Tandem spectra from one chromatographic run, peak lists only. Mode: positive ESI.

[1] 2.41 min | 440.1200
[83.011:6]
[95.011:24]
[96.019:24]
[97.027:31]
[113.021:32]
[114.030:12]
[125.021:22]
[127.037:21]
[128.044:19]
[139.038:10]
[141.054:25]
[156.042:9]
[157.049:28]
[158.055:15]
[166.052:9]
[169.047:45]
[185.042:38]
[186.050:24]
[218.041:14]
[224.972:19]
[230.042:14]
[231.051:17]
[246.037:63]
[247.045:11]
[257.003:11]
[266.982:45]
[409.098:100]
[410.103:30]

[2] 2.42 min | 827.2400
[95.011:11]
[96.019:16]
[97.026:12]
[113.021:16]
[114.029:7]
[125.021:12]
[127.037:13]
[128.045:14]
[141.052:16]
[157.047:20]
[158.055:11]
[166.050:10]
[169.047:26]
[185.042:34]
[186.050:13]
[218.045:6]
[224.972:6]
[230.042:13]
[231.047:32]
[246.037:28]
[256.998:6]
[260.053:8]
[266.982:16]
[379.087:40]
[380.091:9]
[409.098:100]
[410.103:31]
[440.116:26]

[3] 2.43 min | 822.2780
[85.030:1]
[123.046:1]
[137.047:4]
[138.056:1]
[153.054:6]
[164.034:2]
[166.050:37]
[167.053:4]
[168.068:1]
[181.037:13]
[182.043:1]
[194.045:13]
[195.050:2]
[196.036:3]
[196.061:100]
[197.064:11]
[224.035:2]
[224.055:39]
[225.062:12]
[226.071:7]
[238.070:2]
[256.057:1]
[256.081:24]
[257.085:4]
[447.348:2]

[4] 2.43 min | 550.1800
[85.029:3]
[95.050:3]
[110.060:2]
[122.060:3]
[123.044:4]
[127.041:1]
[137.061:1]
[138.057:3]
[145.050:1]
[161.062:1]
[166.050:100]
[167.053:10]
[194.045:16]
[195.054:4]
[208.064:2]
[226.071:4]
[447.354:1]

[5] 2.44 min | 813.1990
[96.020:2]
[113.022:3]
[127.039:2]
[128.046:2]
[143.012:4]
[144.020:6]
[157.049:2]
[166.050:13]
[169.049:5]
[173.023:2]
[174.029:8]
[177.057:4]
[185.026:3]
[185.045:13]
[186.050:2]
[194.048:2]
[202.026:4]
[216.009:5]
[231.048:12]
[232.003:2]
[379.088:23]
[380.090:15]
[381.100:5]
[395.061:100]
[396.065:24]
[397.070:9]
[410.114:2]
[426.095:15]

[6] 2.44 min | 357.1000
[85.030:3]
[166.050:100]
[167.053:11]
[168.058:1]
[178.052:2]
[195.053:24]
[196.044:1]
[196.058:3]

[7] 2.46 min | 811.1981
[95.012:7]
[96.019:9]
[97.028:7]
[113.021:9]
[114.029:3]
[125.021:6]
[127.038:6]
[128.045:6]
[141.052:7]
[157.047:9]
[158.055:5]
[166.050:6]
[169.047:14]
[185.042:34]
[186.049:8]
[200.035:4]
[213.037:14]
[216.027:3]
[230.042:5]
[231.047:33]
[259.042:8]
[296.061:4]
[379.087:100]
[380.091:21]
[395.061:13]
[410.105:14]
[424.085:11]
[426.102:5]

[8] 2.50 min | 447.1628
[85.029:5]
[109.030:8]
[110.062:4]
[127.041:9]
[133.102:3]
[159.118:3]
[166.050:21]
[181.040:9]
[194.045:50]
[195.050:3]
[196.060:31]
[203.145:4]
[205.125:4]
[205.161:4]
[212.057:3]
[221.157:4]
[223.136:3]
[224.055:100]
[231.141:4]
[233.158:17]
[242.070:10]
[249.152:9]
[251.130:8]
[251.168:9]
[269.144:3]
[287.030:4]
[287.060:13]
[287.129:8]

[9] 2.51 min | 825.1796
[76.018:2]
[141.056:2]
[160.184:2]
[166.052:4]
[169.049:12]
[179.934:2]
[183.097:2]
[185.045:9]
[194.047:8]
[213.037:100]
[214.043:4]
[224.057:3]
[231.048:26]
[254.055:4]
[259.042:51]
[260.048:4]
[296.066:8]
[297.922:2]
[379.092:4]
[407.092:9]
[424.032:5]
[424.084:89]
[425.088:21]
[426.106:12]
[590.937:3]
[602.574:2]
[617.126:2]
[659.385:3]

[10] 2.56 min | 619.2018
[94.066:1]
[109.029:1]
[125.166:1]
[127.039:1]
[161.061:1]
[177.057:8]
[185.044:2]
[201.040:5]
[205.047:9]
[213.038:1]
[232.071:3]
[250.084:4]
[251.089:9]
[391.108:9]
[409.115:1]
[619.200:100]

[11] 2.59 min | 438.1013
[95.012:3]
[96.020:17]
[97.029:3]
[109.028:4]
[127.040:3]
[139.039:8]
[141.054:4]
[145.051:3]
[149.025:2]
[151.039:9]
[153.018:3]
[166.051:3]
[169.047:100]
[170.053:13]
[185.044:5]
[197.045:9]
[200.033:3]
[213.037:22]
[214.047:4]
[216.030:4]
[246.039:3]
[259.045:3]
[275.130:9]
[277.110:4]
[277.146:12]
[407.083:37]
[408.094:10]
[409.103:3]

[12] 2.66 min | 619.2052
[83.011:5]
[85.030:32]
[95.011:6]
[109.029:5]
[112.015:4]
[113.023:16]
[127.041:8]
[131.050:5]
[137.060:28]
[161.061:9]
[167.073:5]
[177.057:29]
[185.042:28]
[194.925:4]
[201.037:44]
[213.041:18]
[217.049:4]
[231.065:6]
[232.071:28]
[249.076:6]
[328.658:4]
[339.112:5]
[378.084:6]
[393.121:6]
[409.120:19]
[619.201:100]

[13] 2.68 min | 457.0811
[85.029:6]
[95.050:4]
[131.050:12]
[137.061:5]
[161.061:6]
[166.051:5]
[167.058:6]
[167.070:28]
[177.057:5]
[191.072:11]
[195.084:5]
[205.050:58]
[219.104:7]
[223.078:12]
[267.068:5]
[281.086:17]
[295.060:82]
[296.071:19]
[299.095:7]
[300.102:5]
[309.081:18]
[327.086:100]
[328.089:26]
[329.104:5]
[341.108:15]
[359.077:5]
[359.119:21]
[447.355:5]

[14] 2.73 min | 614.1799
[85.029:2]
[95.050:1]
[97.030:1]
[109.030:1]
[110.061:6]
[122.062:3]
[123.046:3]
[127.039:6]
[138.055:23]
[139.059:2]
[145.051:3]
[149.062:3]
[166.050:100]
[167.054:8]
[181.088:1]
[184.063:1]
[194.045:14]
[196.064:3]
[209.084:3]
[224.055:12]
[225.061:1]

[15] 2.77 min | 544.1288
[81.035:1]
[85.030:7]
[89.061:2]
[95.050:6]
[97.024:2]
[97.030:7]
[103.040:1]
[109.030:6]
[109.066:1]
[110.061:4]
[120.046:2]
[122.061:4]
[123.046:6]
[125.061:2]
[127.039:10]
[137.061:4]
[138.056:4]
[139.004:2]
[145.051:2]
[149.049:2]
[157.015:6]
[165.044:4]
[166.050:100]
[167.056:7]
[194.045:16]
[195.053:2]
[208.064:9]
[537.806:1]

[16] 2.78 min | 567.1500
[81.034:2]
[85.029:2]
[95.050:3]
[97.029:2]
[109.029:2]
[110.060:8]
[122.060:4]
[123.044:4]
[127.039:6]
[138.055:30]
[139.058:3]
[140.047:4]
[145.049:2]
[154.050:2]
[155.070:4]
[166.050:100]
[167.053:11]
[167.070:2]
[177.055:2]
[181.050:85]
[182.053:5]
[194.045:25]
[195.048:2]
[199.060:8]
[207.065:3]
[325.091:6]
[343.103:2]
[447.346:2]

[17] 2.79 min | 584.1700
[81.035:2]
[97.030:3]
[109.030:3]
[110.062:4]
[122.061:2]
[123.046:3]
[127.039:5]
[137.061:2]
[138.055:19]
[140.048:3]
[145.052:3]
[151.040:2]
[155.072:4]
[161.062:2]
[166.050:78]
[167.054:7]
[171.067:2]
[177.057:3]
[181.028:3]
[181.050:100]
[182.053:7]
[194.045:18]
[195.050:2]
[199.060:8]
[224.057:2]
[325.091:7]
[343.103:4]
[447.354:2]

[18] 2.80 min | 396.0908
[79.055:7]
[81.035:26]
[81.071:7]
[85.030:8]
[95.050:11]
[109.030:42]
[109.066:11]
[114.093:31]
[120.045:16]
[120.082:10]
[123.118:8]
[125.061:20]
[127.041:23]
[137.061:9]
[149.049:45]
[165.044:31]
[166.052:28]
[178.051:7]
[185.043:60]
[189.129:11]
[199.078:8]
[203.055:10]
[208.064:100]
[217.124:10]
[231.049:13]
[233.119:22]
[235.097:29]
[235.135:20]

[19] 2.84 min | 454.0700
[81.071:5]
[86.097:4]
[87.045:8]
[95.086:5]
[109.030:6]
[114.093:6]
[127.040:6]
[139.017:5]
[157.026:36]
[168.991:6]
[185.024:44]
[201.019:11]
[229.158:8]
[232.003:10]
[273.152:7]
[275.169:6]
[283.948:5]
[291.126:6]
[291.161:22]
[292.163:8]
[293.141:26]
[293.172:5]
[323.052:6]
[379.204:7]
[417.848:5]
[423.056:100]
[424.069:24]
[425.063:9]

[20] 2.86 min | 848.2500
[82.039:2]
[109.030:2]
[127.040:2]
[138.056:2]
[149.049:3]
[151.040:3]
[161.062:2]
[165.043:3]
[166.050:100]
[167.055:8]
[169.050:3]
[177.056:3]
[194.048:37]
[195.053:3]
[207.067:4]
[208.064:23]
[209.066:2]
[226.071:30]
[227.076:3]
[369.266:2]
[407.088:2]
[468.215:2]
[495.588:2]

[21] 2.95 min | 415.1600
[85.029:1]
[89.061:2]
[95.050:1]
[105.071:1]
[109.030:1]
[109.066:1]
[120.046:1]
[122.062:1]
[123.046:1]
[125.060:1]
[127.041:2]
[133.087:1]
[137.061:1]
[149.049:2]
[165.043:1]
[166.050:33]
[167.055:1]
[167.072:1]
[181.051:1]
[191.146:1]
[194.045:4]
[208.061:5]
[217.124:1]
[219.142:3]
[237.150:1]
[239.125:11]
[253.146:1]
[415.157:100]

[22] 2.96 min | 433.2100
[81.071:2]
[83.051:6]
[99.045:3]
[107.050:2]
[111.046:14]
[127.040:2]
[127.077:6]
[129.056:5]
[137.061:3]
[155.070:100]
[156.076:8]
[166.050:29]
[167.072:3]
[173.083:20]
[181.052:7]
[185.043:3]
[191.145:3]
[194.045:3]
[196.063:3]
[209.155:5]
[217.110:12]
[237.152:8]
[255.162:3]
[261.136:3]
[271.134:3]
[273.114:3]
[389.184:5]
[433.209:31]

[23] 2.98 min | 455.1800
[85.029:5]
[87.045:2]
[93.071:2]
[95.050:2]
[107.087:2]
[109.066:15]
[109.103:4]
[114.093:2]
[119.087:2]
[123.118:2]
[127.040:2]
[133.103:9]
[135.082:4]
[137.097:3]
[147.044:2]
[173.134:7]
[177.056:2]
[191.146:17]
[209.155:7]
[231.140:2]
[232.073:3]
[272.021:2]
[293.141:13]
[293.172:100]
[294.175:24]
[348.975:2]
[428.254:2]

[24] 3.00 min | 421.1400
[81.071:2]
[85.030:5]
[95.087:2]
[107.087:3]
[109.030:2]
[121.102:2]
[123.118:2]
[127.040:2]
[133.102:2]
[137.049:5]
[145.051:2]
[153.057:8]
[161.134:2]
[166.016:2]
[179.058:2]
[181.037:16]
[195.141:5]
[196.060:61]
[197.067:7]
[205.160:3]
[224.035:6]
[224.055:100]
[225.059:11]
[241.146:2]
[242.066:16]
[259.097:2]
[259.131:9]
[261.114:6]

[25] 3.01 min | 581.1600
[85.030:2]
[87.045:1]
[89.061:1]
[95.051:4]
[97.030:1]
[107.087:1]
[109.030:1]
[110.060:10]
[122.062:3]
[123.046:3]
[127.041:5]
[137.061:1]
[138.055:33]
[139.060:4]
[163.077:1]
[166.050:100]
[167.054:11]
[177.057:4]
[181.088:2]
[194.045:10]
[207.068:1]
[208.063:1]

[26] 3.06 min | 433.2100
[81.071:3]
[83.050:3]
[85.030:7]
[95.087:3]
[101.061:3]
[111.044:14]
[123.118:4]
[129.057:3]
[155.070:100]
[156.076:11]
[166.050:26]
[167.072:5]
[173.081:20]
[185.045:3]
[191.145:3]
[194.048:6]
[196.063:3]
[202.110:3]
[209.156:6]
[217.107:16]
[237.151:3]
[255.163:7]
[271.100:6]
[271.135:9]
[273.081:3]
[273.114:3]
[389.187:7]
[433.212:35]

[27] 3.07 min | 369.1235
[81.071:3]
[97.030:2]
[105.020:2]
[119.051:8]
[123.118:5]
[127.041:7]
[133.066:3]
[137.060:15]
[143.095:3]
[147.044:16]
[161.060:11]
[167.072:9]
[175.039:47]
[176.044:4]
[193.088:2]
[199.077:5]
[202.111:5]
[207.065:100]
[208.069:11]
[231.084:6]
[249.094:2]
[259.080:6]
[260.087:3]
[263.112:2]
[281.123:3]
[291.102:17]
[292.108:3]
[323.131:3]

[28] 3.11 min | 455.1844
[85.030:2]
[87.045:2]
[100.077:1]
[120.081:36]
[121.085:1]
[135.083:1]
[174.060:1]
[177.057:10]
[202.772:1]
[228.261:1]
[231.141:2]
[237.124:16]
[238.130:2]
[293.142:2]
[293.177:5]
[321.130:2]
[423.362:1]
[455.187:100]

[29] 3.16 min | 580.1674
[81.035:1]
[109.029:1]
[117.035:1]
[119.051:1]
[138.057:1]
[145.028:20]
[146.033:1]
[147.046:2]
[166.050:10]
[175.041:4]
[177.033:3]
[177.055:100]
[178.058:10]
[194.048:4]
[207.065:11]
[208.071:1]
[224.055:5]
[321.096:6]
[331.085:3]
[339.111:2]

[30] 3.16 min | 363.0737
[81.071:15]
[84.082:4]
[91.055:4]
[102.093:5]
[107.087:4]
[121.102:4]
[123.009:21]
[123.119:22]
[141.020:15]
[143.096:19]
[145.029:33]
[145.051:11]
[151.042:4]
[155.048:6]
[167.072:4]
[169.013:83]
[170.019:4]
[177.055:100]
[178.061:16]
[202.111:32]
[216.126:4]
[230.997:6]
[271.175:4]
[301.147:5]
[301.178:3]
[306.948:4]
[317.176:4]
[319.158:4]

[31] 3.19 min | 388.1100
[81.071:4]
[83.050:4]
[85.030:2]
[95.050:4]
[95.087:4]
[103.055:12]
[111.045:3]
[119.086:2]
[122.062:3]
[123.045:4]
[123.118:10]
[129.056:3]
[131.049:100]
[132.054:12]
[143.096:3]
[145.051:3]
[151.028:3]
[155.072:22]
[163.075:39]
[164.081:2]
[166.050:79]
[167.055:4]
[173.083:7]
[177.057:2]
[178.051:2]
[194.048:8]
[202.110:10]
[217.109:3]

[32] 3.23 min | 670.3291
[84.082:24]
[110.098:7]
[119.050:17]
[120.058:8]
[127.040:6]
[147.046:7]
[149.060:5]
[153.093:7]
[153.104:30]
[155.120:6]
[161.062:26]
[177.056:8]
[184.147:28]
[193.088:5]
[207.067:7]
[209.084:25]
[220.935:5]
[265.086:100]
[266.092:10]
[301.109:5]
[338.142:5]
[448.231:26]
[462.247:10]
[495.546:6]
[503.209:5]
[503.276:24]
[588.313:5]
[670.322:55]

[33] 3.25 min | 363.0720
[81.071:8]
[84.082:3]
[87.046:3]
[93.071:3]
[95.087:4]
[102.092:3]
[107.087:4]
[121.103:3]
[123.009:27]
[123.118:15]
[135.082:2]
[137.097:2]
[141.018:16]
[143.096:10]
[145.028:37]
[145.051:5]
[169.013:86]
[170.019:9]
[177.055:100]
[178.061:11]
[202.107:15]
[203.111:2]
[236.908:2]
[241.127:2]
[259.955:2]
[299.168:3]
[301.185:2]
[359.241:2]

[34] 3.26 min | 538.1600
[80.891:1]
[81.035:4]
[81.072:1]
[85.030:2]
[87.045:1]
[89.061:4]
[97.030:4]
[99.046:1]
[109.030:2]
[111.045:2]
[114.093:1]
[125.061:5]
[127.040:2]
[133.087:2]
[137.060:1]
[145.051:1]
[151.039:100]
[152.043:9]
[152.073:11]
[166.052:4]
[169.050:17]
[170.055:2]
[189.093:2]
[295.086:8]
[296.090:2]
[313.093:1]

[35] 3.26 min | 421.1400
[81.071:3]
[85.030:4]
[87.045:3]
[123.118:4]
[127.040:3]
[133.102:2]
[137.049:3]
[139.077:4]
[145.051:3]
[153.056:5]
[158.153:3]
[177.130:3]
[179.109:3]
[179.145:4]
[181.040:11]
[195.140:3]
[196.060:70]
[197.066:3]
[197.156:5]
[202.109:3]
[223.135:5]
[224.055:100]
[225.063:12]
[225.151:3]
[242.068:5]
[243.161:4]
[259.134:10]
[331.085:5]

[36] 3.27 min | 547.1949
[87.046:3]
[89.061:11]
[91.056:3]
[103.040:4]
[107.051:7]
[119.051:11]
[127.041:9]
[133.088:11]
[137.061:3]
[145.051:8]
[147.044:100]
[148.049:10]
[161.061:6]
[163.063:4]
[167.072:14]
[177.056:4]
[229.088:4]
[231.105:8]
[276.081:3]
[291.105:3]
[301.112:8]
[308.105:3]
[336.103:3]
[351.128:4]
[353.106:3]
[368.133:4]
[383.149:38]
[384.158:12]

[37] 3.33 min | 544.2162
[85.030:6]
[103.041:8]
[123.009:3]
[127.041:8]
[145.029:8]
[145.051:6]
[147.046:7]
[163.062:2]
[169.013:17]
[177.055:29]
[178.060:5]
[181.086:10]
[195.104:5]
[209.108:6]
[215.071:2]
[220.099:2]
[221.106:5]
[235.120:14]
[254.139:35]
[255.146:7]
[266.139:10]
[284.121:4]
[284.149:100]
[285.152:15]
[306.136:3]
[498.210:23]
[499.224:7]
[544.224:7]

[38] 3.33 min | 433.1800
[81.071:2]
[83.051:8]
[85.030:2]
[95.050:2]
[95.087:2]
[101.061:3]
[107.087:2]
[111.046:16]
[123.118:3]
[127.041:2]
[127.077:7]
[129.056:2]
[149.134:6]
[155.070:100]
[156.076:11]
[166.050:11]
[173.081:21]
[174.086:2]
[185.042:27]
[189.165:2]
[194.047:3]
[209.156:8]
[217.107:16]
[237.151:6]
[255.162:3]
[271.130:12]
[273.151:6]
[389.188:3]

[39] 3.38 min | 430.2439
[81.071:7]
[85.030:6]
[95.087:3]
[105.071:4]
[107.087:5]
[109.103:12]
[119.087:13]
[121.103:4]
[123.118:12]
[145.103:4]
[147.118:4]
[151.077:4]
[161.134:4]
[187.148:33]
[189.130:4]
[189.166:4]
[205.161:4]
[207.141:12]
[215.145:9]
[217.126:3]
[224.059:13]
[233.154:100]
[234.157:21]
[235.136:12]
[239.026:5]
[251.167:5]
[257.035:5]
[269.118:4]

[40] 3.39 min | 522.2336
[83.023:2]
[85.029:3]
[89.061:3]
[89.959:2]
[95.087:3]
[99.046:3]
[121.066:3]
[123.118:2]
[127.040:3]
[131.051:3]
[148.053:5]
[149.062:13]
[162.032:3]
[163.077:5]
[177.055:17]
[181.088:3]
[191.070:21]
[192.079:3]
[202.109:2]
[209.084:13]
[237.076:100]
[238.082:10]

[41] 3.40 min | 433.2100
[83.051:7]
[87.045:2]
[95.087:3]
[111.044:13]
[113.061:2]
[123.118:3]
[127.077:3]
[129.055:4]
[147.118:3]
[149.134:3]
[155.070:100]
[156.076:9]
[161.135:3]
[166.052:9]
[173.083:18]
[185.045:6]
[191.145:2]
[202.110:6]
[209.157:8]
[217.110:13]
[219.140:2]
[235.135:5]
[235.173:3]
[237.152:7]
[271.136:8]
[273.150:10]
[389.187:6]
[433.208:36]

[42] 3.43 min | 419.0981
[81.071:8]
[87.045:3]
[99.046:2]
[123.118:3]
[135.119:2]
[137.134:3]
[181.038:3]
[196.061:19]
[202.110:3]
[223.135:4]
[224.055:24]
[241.148:3]
[242.068:4]
[255.070:8]
[256.073:14]
[284.068:58]
[285.072:12]
[299.055:60]
[300.059:14]
[311.061:7]
[312.062:28]
[313.069:3]
[315.055:8]
[329.065:21]
[330.073:29]
[331.080:42]
[332.090:7]
[419.097:100]

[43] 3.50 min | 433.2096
[81.071:5]
[83.051:8]
[84.082:2]
[85.030:2]
[101.061:2]
[105.020:2]
[111.044:17]
[123.118:7]
[127.040:2]
[127.077:5]
[129.056:6]
[145.050:2]
[155.070:100]
[156.076:11]
[166.052:10]
[173.081:19]
[174.085:2]
[202.110:5]
[209.157:6]
[217.107:16]
[237.151:2]
[255.162:2]
[273.150:7]
[331.081:21]
[345.160:2]
[389.187:8]
[390.189:2]
[433.210:33]

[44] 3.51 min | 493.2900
[84.082:19]
[85.030:19]
[98.098:17]
[100.077:11]
[119.050:25]
[123.118:15]
[127.041:22]
[133.066:18]
[147.046:15]
[149.061:21]
[155.120:58]
[163.041:13]
[177.056:27]
[181.088:22]
[187.114:23]
[202.109:14]
[209.081:100]
[229.205:26]
[247.133:89]
[251.074:53]
[265.086:89]
[375.154:13]
[385.842:12]
[449.091:12]
[464.260:21]
[486.512:13]

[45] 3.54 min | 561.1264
[85.030:8]
[87.045:3]
[89.061:13]
[103.040:11]
[127.040:9]
[133.088:10]
[145.051:9]
[161.133:3]
[163.061:5]
[219.141:3]
[255.068:3]
[256.076:3]
[284.067:22]
[285.074:2]
[299.054:16]
[300.065:3]
[312.067:4]
[315.055:10]
[316.061:4]
[329.071:9]
[330.077:11]
[331.081:64]
[332.085:14]
[348.156:2]
[441.242:2]
[501.105:17]
[502.112:3]
[561.123:100]

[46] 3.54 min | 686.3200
[84.082:7]
[98.103:5]
[100.077:6]
[119.050:20]
[120.058:10]
[155.120:33]
[229.205:9]
[239.189:13]
[257.201:32]
[265.086:100]
[266.093:19]
[395.172:6]
[419.202:7]
[448.229:8]
[493.281:50]
[494.292:10]
[503.274:36]
[504.278:6]
[521.276:72]
[522.289:31]

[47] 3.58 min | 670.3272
[84.082:20]
[85.030:7]
[85.899:5]
[98.098:6]
[119.050:10]
[120.059:9]
[126.972:5]
[127.040:11]
[141.020:7]
[145.051:11]
[153.093:7]
[153.104:26]
[155.120:21]
[184.147:21]
[198.162:7]
[265.086:100]
[266.093:10]
[448.231:20]
[503.273:30]
[504.276:9]
[575.778:7]
[615.293:11]
[670.324:51]

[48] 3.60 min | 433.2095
[81.071:2]
[83.050:7]
[87.045:2]
[95.086:2]
[109.029:2]
[111.045:13]
[123.118:5]
[127.040:2]
[127.077:5]
[129.056:5]
[137.061:2]
[145.051:3]
[155.070:100]
[156.074:11]
[166.052:5]
[173.081:19]
[199.098:2]
[202.110:5]
[209.156:2]
[217.107:15]
[237.152:2]
[255.162:2]
[261.138:2]
[273.150:5]
[331.086:7]
[389.190:6]
[390.189:2]
[433.209:32]

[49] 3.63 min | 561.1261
[85.030:15]
[89.061:7]
[103.040:8]
[109.030:4]
[114.841:4]
[127.039:26]
[145.051:6]
[163.062:8]
[262.224:4]
[284.070:7]
[299.057:5]
[311.297:4]
[315.055:6]
[331.080:86]
[332.090:18]
[501.113:6]
[561.124:100]

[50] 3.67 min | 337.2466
[78.011:4]
[81.071:19]
[84.082:6]
[87.046:24]
[91.051:5]
[91.056:29]
[95.087:10]
[107.087:5]
[111.916:5]
[113.984:4]
[116.836:4]
[123.119:24]
[126.053:52]
[143.096:6]
[145.030:6]
[145.051:9]
[145.104:5]
[147.119:5]
[177.057:42]
[202.094:5]
[202.111:27]
[212.201:40]
[234.186:36]
[235.189:5]
[279.241:72]
[280.247:6]
[321.174:7]
[337.245:100]

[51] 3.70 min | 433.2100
[81.071:5]
[83.051:6]
[87.046:2]
[99.045:2]
[101.061:3]
[111.045:13]
[113.061:1]
[123.118:8]
[127.077:3]
[129.056:6]
[135.118:1]
[155.070:100]
[156.076:9]
[166.051:2]
[173.081:23]
[174.086:2]
[202.109:3]
[209.096:2]
[217.107:12]
[237.149:1]
[345.157:2]
[389.079:2]
[389.187:9]
[390.192:2]
[392.305:2]
[405.055:5]
[423.067:3]
[433.207:47]

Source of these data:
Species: Zea mays
Acquired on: Q-Exactive
Study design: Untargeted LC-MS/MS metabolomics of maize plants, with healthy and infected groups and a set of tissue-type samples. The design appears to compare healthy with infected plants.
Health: infected
Method: Q-Exactive LC-MS/MS
Dataset: 3D-Maize I
